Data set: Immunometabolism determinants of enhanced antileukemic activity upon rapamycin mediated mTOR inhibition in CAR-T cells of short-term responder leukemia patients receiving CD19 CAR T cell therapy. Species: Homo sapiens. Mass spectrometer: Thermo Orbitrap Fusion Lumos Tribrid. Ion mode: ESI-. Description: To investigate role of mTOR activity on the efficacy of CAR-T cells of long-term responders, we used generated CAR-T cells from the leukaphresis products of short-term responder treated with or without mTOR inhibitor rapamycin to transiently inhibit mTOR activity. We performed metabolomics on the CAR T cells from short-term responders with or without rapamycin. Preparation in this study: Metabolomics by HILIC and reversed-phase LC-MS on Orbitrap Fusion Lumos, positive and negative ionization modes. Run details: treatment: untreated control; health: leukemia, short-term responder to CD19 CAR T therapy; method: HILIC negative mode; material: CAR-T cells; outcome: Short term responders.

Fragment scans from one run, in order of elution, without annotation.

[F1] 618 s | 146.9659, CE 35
{61.9881, 100}

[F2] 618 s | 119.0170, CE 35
{59.0136, 100}

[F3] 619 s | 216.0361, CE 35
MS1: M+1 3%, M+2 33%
{59.0136, 100}
{61.9881, 41}
{68.0121, 21}
{101.9811, 19}
{183.1154, 20}

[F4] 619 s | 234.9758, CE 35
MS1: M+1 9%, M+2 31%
{59.0136, 5}
{61.9881, 100}

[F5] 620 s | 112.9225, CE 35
{68.9955, 100}

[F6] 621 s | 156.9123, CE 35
{59.0136, 100}
{112.9222, 11}

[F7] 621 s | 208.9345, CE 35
{59.0136, 57}
{68.9955, 100}
{70.0719, 12}
{84.0499, 14}
{112.9853, 32}
{135.0605, 16}
{154.9471, 16}
{168.9387, 12}

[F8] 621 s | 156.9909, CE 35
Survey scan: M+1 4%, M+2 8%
{59.0136, 100}
{112.9222, 11}

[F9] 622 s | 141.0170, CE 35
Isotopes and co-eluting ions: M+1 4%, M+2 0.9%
{59.0135, 100}

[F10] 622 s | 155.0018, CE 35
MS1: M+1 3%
{59.0135, 100}

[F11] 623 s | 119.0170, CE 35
{59.0136, 100}

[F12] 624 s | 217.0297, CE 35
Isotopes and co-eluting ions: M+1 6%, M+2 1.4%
{59.0135, 100}
{174.9921, 8}

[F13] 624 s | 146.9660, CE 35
{61.9880, 100}

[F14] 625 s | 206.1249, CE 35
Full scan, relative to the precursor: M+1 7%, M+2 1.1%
{59.0136, 8}
{124.1216, 100}

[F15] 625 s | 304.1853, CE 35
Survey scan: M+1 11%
{59.0136, 100}
{124.1217, 4}
{141.0166, 60}

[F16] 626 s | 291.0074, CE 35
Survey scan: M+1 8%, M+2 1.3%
{59.0136, 100}
{127.0010, 73}
{141.0166, 34}

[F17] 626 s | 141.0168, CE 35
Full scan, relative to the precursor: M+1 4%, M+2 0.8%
{59.0136, 100}
{60.0169, 10}
{61.0178, 97}

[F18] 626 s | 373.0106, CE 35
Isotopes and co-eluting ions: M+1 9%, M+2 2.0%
{59.0136, 71}
{127.0009, 100}
{141.0166, 77}

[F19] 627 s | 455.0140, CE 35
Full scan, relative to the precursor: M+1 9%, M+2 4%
{59.0137, 46}
{127.0011, 100}
{141.0167, 99}
{209.0040, 10}
{223.0198, 7}
{291.0072, 5}

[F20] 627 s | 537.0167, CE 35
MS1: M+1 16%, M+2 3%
{127.0011, 78}
{141.0167, 100}
{209.0040, 13}
{223.0197, 11}
{291.0070, 17}
{305.0227, 9}

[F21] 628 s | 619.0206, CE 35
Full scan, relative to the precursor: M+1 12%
{127.0009, 63}
{141.0166, 100}
{209.0038, 9}
{223.0196, 10}
{291.0071, 21}
{305.0229, 14}
{373.0100, 8}

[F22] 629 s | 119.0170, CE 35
{59.0136, 100}

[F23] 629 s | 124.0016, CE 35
{41.9982, 100}

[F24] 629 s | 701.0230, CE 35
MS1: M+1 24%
{127.0011, 52}
{141.0167, 100}
{209.0040, 9}
{223.0198, 14}
{291.0073, 22}
{305.0229, 21}
{373.0099, 17}
{387.0255, 11}

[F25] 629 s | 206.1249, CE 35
{41.9982, 11}
{59.0136, 9}
{124.1215, 100}

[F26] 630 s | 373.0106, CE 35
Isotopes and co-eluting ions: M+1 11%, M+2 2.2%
{59.0136, 87}
{60.0169, 17}
{127.0009, 100}
{128.0043, 41}
{129.0053, 4}
{141.0166, 65}
{142.0199, 46}
{210.0071, 5}

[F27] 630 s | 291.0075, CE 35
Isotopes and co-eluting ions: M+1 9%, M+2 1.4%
{59.0136, 100}
{60.0169, 33}
{127.0010, 54}
{128.0043, 39}
{141.0166, 21}
{142.0199, 24}

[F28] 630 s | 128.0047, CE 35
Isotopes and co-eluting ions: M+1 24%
{44.9979, 70}
{45.9931, 100}
{46.0012, 36}
{59.0136, 26}
{60.0169, 31}

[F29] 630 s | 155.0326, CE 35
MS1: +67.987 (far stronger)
{59.0136, 100}
{73.0292, 21}

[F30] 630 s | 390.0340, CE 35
{59.0136, 100}
{60.0170, 30}
{61.0178, 25}
{61.9881, 12}
{93.9434, 5}
{121.1454, 5}
{129.0845, 4}
{141.0166, 71}
{142.0200, 68}
{143.0209, 65}
{143.9911, 9}
{144.0242, 38}
{216.9536, 5}

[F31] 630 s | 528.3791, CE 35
{116.9721, 32}
{118.9692, 100}
{141.0166, 33}
{200.9722, 13}
{201.0254, 8}
{249.8692, 6}
{252.1842, 6}
{282.9748, 22}
{419.8802, 8}
{420.8547, 8}
{518.4312, 7}

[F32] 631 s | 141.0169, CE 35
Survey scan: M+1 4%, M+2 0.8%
{59.0136, 100}

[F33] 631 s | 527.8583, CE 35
{93.9542, 4}
{116.9721, 100}
{118.9694, 9}
{141.0165, 14}
{142.0200, 5}
{192.7796, 4}
{195.1022, 5}
{198.9752, 9}
{223.0421, 4}
{280.9775, 16}
{281.9818, 6}
{335.9233, 5}
{432.1372, 6}
{435.4685, 5}
{441.4270, 6}
{514.0121, 5}

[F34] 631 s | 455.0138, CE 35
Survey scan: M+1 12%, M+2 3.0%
{59.0136, 54}
{60.0169, 10}
{127.0009, 100}
{128.0043, 29}
{141.0166, 93}
{142.0199, 42}
{143.0208, 4}
{209.0039, 10}
{210.0073, 5}
{292.0109, 4}

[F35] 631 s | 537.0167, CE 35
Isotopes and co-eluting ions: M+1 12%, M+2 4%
{60.0169, 5}
{127.0009, 89}
{128.0043, 23}
{141.0166, 100}
{142.0200, 35}
{209.0038, 12}
{210.0070, 7}
{223.0195, 10}
{224.0230, 7}
{291.0072, 14}
{292.0105, 14}
{305.0229, 6}
{306.0262, 4}

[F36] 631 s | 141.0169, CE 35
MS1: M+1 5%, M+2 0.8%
{59.0136, 99}
{60.0169, 100}

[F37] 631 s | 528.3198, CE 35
{116.9720, 33}
{117.9759, 9}
{118.9692, 100}
{128.9858, 8}
{131.1603, 8}
{141.0164, 35}
{200.9722, 10}
{201.0260, 9}
{202.2466, 7}
{282.9752, 22}
{420.0493, 7}

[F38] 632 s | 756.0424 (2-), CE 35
{141.0165, 100}
{223.0194, 21}
{305.0225, 37}
{387.0248, 28}
{469.0279, 16}
{551.0308, 10}
{633.0337, 6}

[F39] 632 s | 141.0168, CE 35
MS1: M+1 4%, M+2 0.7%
{59.0136, 97}
{60.0169, 12}
{61.0178, 100}

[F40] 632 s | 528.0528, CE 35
{61.9801, 15}
{91.8817, 14}
{112.9192, 15}
{116.9721, 80}
{118.9692, 100}
{141.0165, 42}
{257.1278, 16}
{383.9139, 14}
